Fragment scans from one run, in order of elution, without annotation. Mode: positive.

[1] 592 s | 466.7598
# m/e	height
209.029	433
214.253	493
226.951	506
242.279	999
249.050	493
260.984	710
265.127	518
270.313	830
271.296	445
297.997	457
330.910	385
349.838	542
371.853	506
375.276	457
383.250	457
406.324	421
431.667	506
463.778	506
464.275	686

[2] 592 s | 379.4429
# m/e	height
121.099	739
145.942	939
159.978	999
226.960	739
245.093	860
253.288	739
266.954	939
268.172	999
270.277	899
281.294	860
296.800	799
307.200	699
317.191	739
354.199	879

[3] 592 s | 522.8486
# m/e	height
226.957	358
240.952	277
243.172	247
251.190	290
252.880	339
253.871	234
256.261	253
270.316	999
288.951	327
306.897	222
320.859	241
320.884	339
322.865	290
327.195	241
384.178	277
388.855	462
410.849	216
419.183	253
501.325	314
517.809	222
520.578	709
521.315	216

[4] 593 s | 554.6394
# m/e	height
146.079	617
164.112	456
216.921	444
220.928	531
221.135	543
240.273	555
251.117	555
336.933	555
354.888	456
358.274	494
366.303	481
418.885	444
430.936	580
532.037	814
543.888	456
550.904	790
551.282	456
551.355	740
551.628	852
551.815	716
551.892	999
552.377	506

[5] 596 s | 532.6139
# m/e	height
144.071	396
195.004	388
210.118	388
223.098	422
226.950	999
263.126	422
319.802	379
337.073	405
362.935	517
398.891	414
430.911	879
453.772	465
471.800	741
477.344	457
500.249	396
521.359	784
521.876	534
522.355	491
523.381	508
529.805	379
530.381	792
530.465	517

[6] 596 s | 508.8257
# m/e	height
158.973	634
161.869	397
172.864	408
208.055	397
226.952	999
270.321	451
273.141	516
287.192	387
318.799	462
323.270	419
372.956	387
410.471	387
449.796	387
460.165	527
464.516	462
465.812	580
467.527	451
467.794	451
486.846	483
506.554	322
507.321	516

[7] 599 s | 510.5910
# m/e	height
197.219	62
226.950	72
227.960	86
229.115	67
231.198	86
238.255	65
270.324	74
272.698	76
284.292	65
297.318	84
306.892	91
333.808	67
464.507	82
464.546	64
481.256	65
492.551	81
492.800	60
499.355	91
499.850	82
507.800	82
508.367	69
508.578	999

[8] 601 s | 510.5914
# m/e	height
133.008	66
173.079	55
185.232	82
229.216	82
252.877	51
282.304	63
307.902	58
315.190	54
318.800	52
371.175	80
398.240	75
469.341	59
471.799	92
474.432	51
499.351	56
499.851	54
507.362	51
508.333	54
508.581	999
508.651	74
508.835	74
508.880	64

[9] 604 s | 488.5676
# m/e	height
158.965	458
180.099	479
194.968	500
200.953	510
226.948	833
232.128	468
284.924	614
352.907	999
356.262	437
363.206	489
413.257	479
421.215	479
424.181	541
444.843	437
472.415	448
477.326	531
478.841	489
481.252	833
485.855	510
486.273	843
486.496	885
487.049	604

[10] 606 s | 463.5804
# m/e	height
140.964	677
149.035	580
195.117	806
207.080	870
219.101	660
242.150	999
242.286	757
321.376	612
350.266	596
361.728	693
365.910	693
373.912	629
374.147	660
386.322	612
397.235	693
397.767	709
441.433	709
460.168	580
460.356	838
461.322	403

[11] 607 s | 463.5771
# m/e	height
143.020	807
158.965	964
166.088	877
186.059	789
194.934	894
199.022	807
214.252	999
215.014	807
215.262	789
242.278	981
244.966	736
252.171	771
256.739	684
284.812	719
346.219	701
397.326	666
405.138	894
405.799	631
414.774	684
425.016	736
460.296	877
461.314	824

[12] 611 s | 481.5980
# m/e	height
258.194	134
311.195	150
312.199	118
312.235	185
313.217	144
329.244	379
330.244	180
354.405	101
380.265	126
397.270	204
398.275	174
411.320	142
413.270	158
423.320	263
424.336	137
448.324	122
449.335	607
450.339	223
463.354	999
463.885	114
464.356	442
479.328	142

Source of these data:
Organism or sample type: Cyanobacteria
Acquired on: maXis
Preparation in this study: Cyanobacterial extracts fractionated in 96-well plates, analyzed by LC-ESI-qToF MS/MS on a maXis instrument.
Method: LC-ESI-qToF MS/MS, maXis
Data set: Cyanobacteria
MassIVE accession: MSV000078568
